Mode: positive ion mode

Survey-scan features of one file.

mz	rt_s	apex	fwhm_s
254.982	112	1.2e2	3
166.072	112	6.1e1	5
140.955	114	3.6e1	16
510.989	116	4.0e1	2
138.092	116	1.0e2	6
384.834	116	3.6e1	4
425.028	117	7.8e1	4
297.161	117	6.6e1	3
267.977	117	3.7e1	2
372.112	117	1.7e2	4
160.079	117	1.6e2	3
192.051	117	1.4e2	4
428.033	117	1.4e2	3
505.992	117	1.4e2	3
265.983	117	7.8e1	3
430.029	117	6.8e1	3
511.982	117	6.2e1	4
281.055	118	4.2e1	4
147.049	118	7.7e1	5
133.106	120	1.0e2	4
284.099	120	3.6e1	4
152.058	121	4.4e1	5
380.839	121	4.3e1	18
241.154	122	8.4e1	7
297.082	122	5.7e1	7
382.840	122	5.3e1	31
125.964	122	4.3e1	22
140.035	122	7.5e1	4
142.990	124	6.4e1	11
138.979	125	8.2e1	19
186.972	125	1.6e2	5
182.964	125	7.0e1	25
281.051	126	3.5e1	10
125.968	126	6.0e1	7
177.055	126	4.1e1	24
195.068	126	3.7e1	5
149.934	127	4.4e1	26
342.138	127	1.7e2	4
297.081	128	4.8e1	3
163.990	128	8.3e1	2
372.906	129	7.5e1	5
241.933	129	1.8e2	7
147.951	129	1.3e2	3
284.957	129	1.1e2	5
289.016	129	9.8e1	5
403.923	129	9.1e1	5
258.936	129	7.8e1	5
282.937	129	7.4e1	7
388.925	129	6.9e1	4
241.462	129	5.6e1	5
399.919	129	4.7e1	4
292.940	130	1.3e2	4
240.924	130	1.0e2	5
240.464	130	1.0e2	4
374.903	130	9.9e1	4
377.930	130	9.9e1	4
163.992	130	9.8e1	4
169.967	130	9.7e1	5
142.359	130	8.3e1	3
336.927	130	8.2e1	5
403.916	130	7.7e1	4
199.926	130	6.8e1	5
142.298	130	6.3e1	3
383.926	130	6.3e1	4
294.937	130	6.2e1	3
239.463	130	6.2e1	3
479.931	130	5.9e1	4
285.897	130	4.5e1	3
450.042	130	4.5e1	4
335.919	130	4.1e1	4
515.906	130	3.5e1	5
401.926	130	1.6e2	6
286.933	130	1.4e2	5
197.929	130	1.2e2	6
247.928	130	1.2e2	5
342.924	130	9.3e1	4
376.900	130	7.0e1	3
277.954	130	6.7e1	5
341.924	130	6.1e1	3
472.940	130	4.8e1	4
249.925	130	3.9e1	3
170.965	131	4.6e1	5
281.053	131	4.1e1	3
149.934	132	5.9e1	15
114.958	133	6.7e1	10
140.956	133	6.5e1	6
137.964	133	5.5e1	9
254.160	133	5.0e1	4
114.960	133	7.8e1	18
140.952	133	5.8e1	23
130.968	133	5.2e1	26
323.062	134	5.3e1	4
116.958	134	4.1e1	9
154.967	135	7.8e1	51
133.975	135	4.2e1	18
286.140	135	9.8e1	7
308.102	135	4.4e1	5
178.126	136	1.7e2	3
147.066	137	8.5e1	4
184.020	137	5.9e1	4
502.068	137	5.4e1	4
393.039	137	4.7e1	2
384.838	137	3.9e1	10
354.004	137	3.7e1	3
168.045	137	7.7e1	6
128.953	137	5.4e1	6
231.981	137	3.4e1	4
439.061	138	1.7e2	4
403.015	138	7.5e1	3
262.989	138	5.6e1	3
180.018	138	7.9e1	6
132.011	138	4.7e1	4
249.984	139	9.7e1	6
180.021	139	8.0e1	4
101.042	139	6.6e1	6
147.934	139	5.9e1	7
290.981	139	5.2e1	3
410.038	139	4.6e1	5
177.055	139	4.5e1	17
229.993	139	4.3e1	4
322.212	139	3.7e1	3
129.038	140	1.1e2	6
131.011	140	8.9e1	6
224.077	140	8.1e1	3
667.063	140	8.0e1	4
174.020	140	6.7e1	5
262.994	140	5.5e1	4
184.017	140	5.2e1	3
148.061	140	5.2e1	6
366.032	140	5.2e1	3
166.003	140	4.9e1	5
380.840	140	4.4e1	9
122.007	140	3.9e1	6
132.008	140	3.7e1	7
522.005	140	1.6e2	4
524.005	140	9.1e1	4
206.067	140	7.1e1	4
386.131	140	5.7e1	4
669.059	140	5.7e1	4
297.082	140	5.7e1	43
174.095	140	5.6e1	3
279.995	140	4.2e1	4
209.044	141	7.8e1	4
386.125	141	3.9e1	5
180.067	141	3.8e1	4
321.096	142	7.3e1	3
142.006	142	5.2e1	4
164.069	142	4.5e1	3
186.968	143	1.6e2	7
137.964	143	5.3e1	15
125.966	143	5.2e1	15
247.127	144	5.0e1	4
142.989	144	5.8e1	5
380.844	144	3.5e1	8
320.000	146	5.1e1	12
387.106	147	5.0e1	4
162.056	147	3.6e1	5
401.098	147	3.6e1	7
524.976	148	9.1e1	8
147.940	148	5.0e1	4
532.964	148	4.0e1	8
131.049	149	1.2e2	3
149.059	149	5.3e1	3
485.213	150	1.2e2	4
178.047	150	4.1e1	7
177.055	150	4.0e1	22
103.055	150	3.5e1	4
197.044	150	9.2e1	5
519.972	150	7.8e1	8
534.961	151	1.3e2	9
369.105	151	8.4e1	6
538.974	151	5.5e1	10
401.104	151	4.2e1	4
526.974	151	3.9e1	9
383.085	151	3.4e1	4
518.983	151	1.7e2	8
536.967	151	1.1e2	8
368.086	151	7.9e1	7
147.065	151	6.1e1	7
684.042	151	5.3e1	4
145.050	151	4.1e1	10
237.031	151	3.6e1	9
162.055	152	3.5e1	4
434.857	153	1.1e2	6
260.932	153	4.5e1	6
163.983	153	9.6e1	6
260.926	153	4.6e1	7
384.843	153	3.9e1	4
271.878	153	3.6e1	4
432.853	154	8.6e1	7
460.192	154	3.8e1	4
384.016	154	7.0e1	3
358.091	154	6.8e1	4
169.049	154	4.6e1	4
178.992	154	4.2e1	23
380.840	154	3.6e1	26
433.027	155	1.6e2	4
265.995	155	1.0e2	4
435.020	155	8.1e1	5
125.964	155	4.7e1	12
149.930	155	3.6e1	4
178.088	155	1.5e2	3
194.084	155	7.2e1	4
161.063	156	8.9e1	3
382.843	156	4.8e1	11
140.953	157	6.9e1	18
114.958	157	6.1e1	8
154.968	158	8.2e1	23
139.041	160	7.3e1	6
401.021	160	4.8e1	5
433.126	160	1.5e2	3
139.988	160	8.1e1	73
155.034	160	4.6e1	5
127.039	160	3.4e1	8
307.080	161	1.4e2	6
139.037	161	7.2e1	5
151.039	161	5.7e1	6
179.035	161	4.6e1	5
135.044	161	4.3e1	5
158.081	161	6.4e1	9
206.044	162	5.5e1	3
137.965	162	5.4e1	11
138.979	163	1.0e2	50
471.102	163	8.9e1	4
125.967	163	5.3e1	18
382.847	163	3.9e1	9
147.937	163	7.3e1	7
128.951	163	6.1e1	60
130.966	163	4.5e1	3
178.991	163	4.1e1	10
140.954	164	6.9e1	13
186.968	165	1.3e2	2
373.967	166	5.1e1	5
252.969	166	3.8e1	5
145.050	167	3.5e1	4
540.015	167	1.8e2	5
723.126	167	1.7e2	4
896.128	167	1.5e2	3
458.060	167	1.1e2	3
1017.119	167	1.0e2	2
850.124	167	9.7e1	3
367.124	167	9.2e1	4
935.162	167	7.7e1	3
170.098	167	7.5e1	4
204.104	167	6.3e1	5
575.024	167	5.8e1	4
698.071	167	5.5e1	5
292.018	167	5.2e1	4
451.057	167	5.0e1	4
373.973	167	4.5e1	5
518.049	167	4.3e1	2
608.111	167	4.3e1	3
365.978	168	5.6e1	3
449.062	168	4.5e1	3
363.977	168	4.2e1	4
836.108	168	3.9e1	3
438.092	168	3.8e1	4
362.971	168	3.8e1	3
295.019	168	3.7e1	5
319.127	168	9.8e1	3
355.110	168	9.6e1	3
142.989	170	4.8e1	8
314.178	171	8.0e1	3
322.991	171	4.2e1	3
353.075	171	1.5e2	3
459.042	171	8.8e1	3
191.022	171	8.7e1	3
135.102	171	7.4e1	4
133.975	171	5.0e1	36
178.988	171	4.4e1	4
247.125	171	4.0e1	2
461.041	171	3.5e1	3
158.962	172	1.7e2	85
355.075	172	6.2e1	4
130.966	172	5.6e1	9
543.126	174	3.6e1	3
244.977	174	8.5e1	4
322.024	174	5.7e1	4
562.907	174	5.5e1	2
318.936	174	4.7e1	3
285.986	175	1.7e2	3
434.014	175	1.6e2	3
157.975	175	1.6e2	4
350.986	175	1.2e2	3
130.065	175	1.1e2	3
284.990	175	1.0e2	3
213.037	175	8.8e1	4
159.971	175	7.4e1	4
564.902	175	5.9e1	3
558.904	175	3.8e1	3
177.051	175	3.8e1	4
183.956	175	3.8e1	4
291.992	175	3.5e1	3
147.937	176	5.9e1	4
182.963	177	7.0e1	46
178.989	177	4.3e1	12
116.962	177	4.0e1	6
101.507	178	5.3e1	49
119.959	178	4.4e1	22
471.195	179	5.9e1	5
142.990	179	5.4e1	7
130.968	179	5.0e1	23
186.969	179	1.3e2	4
114.959	179	6.7e1	17
125.965	179	5.8e1	36
149.934	179	5.3e1	31
177.055	179	3.6e1	9
449.104	180	5.4e1	3
114.956	180	5.2e1	7
773.215	180	8.3e1	3
178.992	180	4.1e1	5
160.079	181	9.8e1	4
178.035	181	5.8e1	4
147.933	181	4.9e1	7
383.840	181	3.7e1	20
637.050	181	5.1e1	2
495.973	181	4.6e1	4
297.081	181	3.8e1	2
398.027	182	1.3e2	5
474.971	182	7.3e1	3
316.942	182	4.3e1	5
103.057	182	3.5e1	4
398.021	183	1.2e2	4
132.048	183	6.0e1	4
794.906	183	4.1e1	3
326.091	183	4.1e1	5
483.970	183	4.0e1	4
395.012	183	1.7e2	4
475.981	183	1.5e2	5
400.016	183	5.8e1	6
145.049	183	3.9e1	4
451.973	183	3.7e1	3
804.114	184	1.0e2	4
250.147	184	7.9e1	2
493.973	184	7.8e1	7
800.132	184	5.0e1	3
381.066	185	1.7e2	3
347.128	185	6.6e1	3
191.033	185	6.3e1	3
116.962	186	4.1e1	4
357.047	186	8.2e1	3
339.083	186	6.9e1	3
111.018	186	6.4e1	3
318.157	186	3.8e1	4
382.841	186	3.8e1	10
147.936	187	5.9e1	6
425.048	187	1.0e2	3
140.955	187	6.9e1	4
389.002	187	6.5e1	4
427.044	187	5.4e1	3
391.005	187	3.5e1	5
130.965	187	3.5e1	4
384.020	188	8.9e1	4
139.988	188	8.1e1	25
339.985	188	6.3e1	4
155.033	188	4.2e1	3
386.016	188	4.1e1	3
251.977	188	3.9e1	4
423.033	188	3.6e1	2
159.091	188	4.3e1	4
146.062	189	1.0e2	4
209.092	189	1.0e2	3
192.064	189	7.8e1	4
281.095	189	6.6e1	3
221.092	189	6.4e1	3
191.037	189	3.9e1	4
593.195	189	3.8e1	2
158.082	189	3.6e1	3
307.166	191	1.7e2	3
380.838	191	4.1e1	12
154.967	191	8.8e1	25
114.962	192	6.1e1	5
149.935	192	4.9e1	8
177.053	192	4.3e1	15
113.964	192	1.2e2	66
333.144	192	7.7e1	3
278.030	192	5.4e1	3
100.012	193	7.4e1	47
186.968	194	1.4e2	6
146.065	194	4.7e1	6
138.979	194	1.1e2	16
140.952	194	7.9e1	21
137.965	194	6.6e1	30
128.952	194	6.0e1	12
133.975	194	5.6e1	13
149.932	195	5.4e1	9
178.990	195	4.5e1	7
147.938	195	6.9e1	5
101.009	195	5.5e1	56
142.990	195	4.4e1	10
297.086	195	3.7e1	6
305.064	196	1.3e2	2
1041.151	197	1.7e2	3
1536.274	197	1.3e2	2
218.121	197	1.3e2	4
1040.145	197	1.2e2	3
379.986	197	1.2e2	5
452.114	197	7.7e1	4
376.988	197	6.7e1	6
373.992	197	6.3e1	3
